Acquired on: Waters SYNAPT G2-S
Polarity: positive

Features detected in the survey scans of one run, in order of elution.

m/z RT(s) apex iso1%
221.117 228 1.6e3 -
209.153 228 1.5e3 -
281.103 228 1.3e3 -
183.100 228 1.0e3 -
179.069 228 8.6e2 -
112.956 228 8.2e2 -
399.158 228 5.8e2 -
337.162 228 5.2e2 -
187.126 228 5.0e2 -
326.197 232 2.0e3 -
271.151 232 1.4e3 -
408.131 232 7.6e2 -
477.136 232 6.5e2 -
152.986 232 4.5e2 -
138.990 232 4.3e2 -
405.115 236 2.1e3 -
443.154 236 1.8e3 -
421.110 236 9.2e2 -
191.143 241 2.0e3 -
209.928 241 4.6e2 -
139.989 244 1.5e3 -
237.935 244 5.4e2 -
425.114 244 5.1e2 -
124.956 244 3.6e2 -
471.182 249 1.5e3 -
578.131 249 5.2e2 -
182.058 252 2.1e3 -
326.196 252 2.0e3 -
431.129 252 2.0e3 -
257.136 252 1.8e3 -
151.076 252 1.6e3 -
523.253 252 9.5e2 -
123.118 252 7.3e2 -
421.146 252 5.0e2 -
101.940 252 3.5e2 -
233.153 252 3.4e2 -
467.153 256 1.2e3 -
140.069 261 1.8e3 -
268.097 261 3.8e2 -
116.976 261 3.0e2 -
283.116 264 9.3e2 -
237.111 264 9.1e2 -
103.055 264 8.0e2 -
219.174 264 2.9e2 -
411.165 264 2.8e2 -
189.127 269 2.0e3 -
159.080 269 1.9e3 -
157.102 269 1.9e3 -
235.096 269 1.8e3 -
171.117 269 1.6e3 -
207.138 269 1.6e3 -
181.123 269 1.6e3 -
109.102 269 1.6e3 -
145.064 269 1.5e3 -
217.086 269 1.5e3 -
301.162 269 1.5e3 -
141.071 269 1.4e3 -
173.097 269 1.4e3 -
117.070 269 1.3e3 -
237.148 269 1.3e3 -
155.085 269 1.3e3 -
203.143 269 1.1e3 -
203.071 269 1.1e3 -
169.101 269 1.0e3 -
123.044 269 8.4e2 -
263.127 269 8.3e2 -
451.155 272 2.1e3 -
195.138 272 1.8e3 -
232.997 272 1.3e3 -
455.187 272 1.1e3 -
215.107 272 6.3e2 -
143.107 277 1.8e3 -
233.153 277 1.1e3 -
179.918 277 4.5e2 -
209.942 277 4.1e2 -
195.088 277 3.7e2 -
354.227 281 1.8e3 -
167.917 281 7.9e2 -
199.075 284 2.1e3 -
533.235 284 1.1e3 -
415.143 284 1.0e3 -
154.967 284 8.3e2 -
561.637 284 6.1e2 -
488.248 284 5.2e2 -
110.976 284 3.9e2 -
309.082 284 2.8e2 -
165.091 289 2.1e3 -
486.233 289 2.0e3 29
141.959 289 1.2e3 -
259.096 289 5.3e2 -
179.065 289 4.6e2 -
124.956 289 3.9e2 -
223.130 289 3.8e2 -
207.110 289 3.5e2 -
143.958 289 2.2e2 -
191.144 292 1.8e3 -
163.076 292 1.3e3 -
356.243 292 1.2e3 -
218.928 292 1.1e3 -
209.938 292 8.8e2 -
208.944 292 7.8e2 -
171.150 292 6.4e2 -
453.173 292 5.2e2 -
268.910 297 1.6e3 -
236.938 297 1.1e3 -
307.116 297 8.8e2 -
214.917 297 5.9e2 -
193.132 297 4.7e2 -
171.100 297 2.5e2 -
233.076 300 1.9e3 -
223.170 300 1.8e3 -
180.102 300 1.5e3 -
126.972 300 1.4e3 -
158.962 300 1.0e3 -
130.967 300 7.8e2 -
131.951 300 5.2e2 -
187.148 300 4.1e2 -
201.887 300 3.1e2 -
173.983 300 2.7e2 -
191.106 305 2.0e3 -
149.096 305 1.4e3 -
245.117 305 8.8e2 -
191.942 305 5.0e2 -
411.199 305 4.9e2 -
167.107 305 4.6e2 -
113.940 305 4.6e2 -
232.985 305 2.4e2 -
193.931 305 2.0e2 -
385.146 309 1.9e3 -
297.167 309 1.5e3 -
427.158 309 5.0e2 -
145.930 309 4.5e2 -
110.009 309 3.9e2 -
285.881 309 2.5e2 -
194.928 309 2.5e2 -
222.960 309 2.4e2 -
190.933 312 2.1e3 -
177.055 312 8.7e2 -
245.894 312 8.6e2 -
144.992 312 8.5e2 -
467.186 312 8.2e2 -
431.188 312 7.1e2 -
165.054 312 5.5e2 -
192.949 312 5.0e2 -
116.951 312 4.3e2 -
135.044 312 3.8e2 -
286.143 312 3.5e2 -
184.885 312 3.4e2 -
192.921 312 2.5e2 -
125.987 317 1.4e3 -
112.956 317 9.1e2 -
142.967 317 8.1e2 -
114.972 317 7.0e2 -
309.936 317 5.3e2 -
479.122 317 3.9e2 -
371.203 317 3.4e2 -
309.131 317 2.5e2 -
151.923 320 1.3e3 -
117.935 320 9.3e2 -
223.907 320 8.6e2 -
383.130 320 7.1e2 -
287.916 320 2.9e2 -
220.937 320 2.3e2 -
317.851 320 2.0e2 -
159.957 325 1.0e3 -
217.158 325 6.2e2 -
250.899 325 5.5e2 -
214.920 325 4.6e2 -
213.923 325 4.2e2 -
271.166 325 2.6e2 -
156.043 328 4.2e2 -
567.298 328 3.6e2 -
116.975 328 3.6e2 -
205.122 333 1.2e3 -
107.049 333 7.9e2 -
217.104 333 6.9e2 -
245.095 333 5.8e2 -
209.927 337 5.4e2 -
196.911 337 5.0e2 -
412.165 340 1.3e3 -
239.059 340 6.1e2 -
408.132 340 6.1e2 -
225.148 340 4.8e2 -
345.188 345 2.0e3 -
479.152 345 1.2e3 -
149.060 353 1.4e3 -
185.132 357 1.8e3 -
423.164 357 1.8e3 -
499.215 357 1.4e3 -
488.246 362 1.7e3 -
180.102 362 1.7e3 -
219.138 362 1.5e3 -
427.156 365 2.1e3 -
217.159 365 2.1e3 -
217.122 365 1.9e3 -
699.375 365 1.7e3 -
195.138 365 1.3e3 -
223.132 365 7.7e2 -
433.146 369 1.7e3 -
429.172 374 2.1e3 -
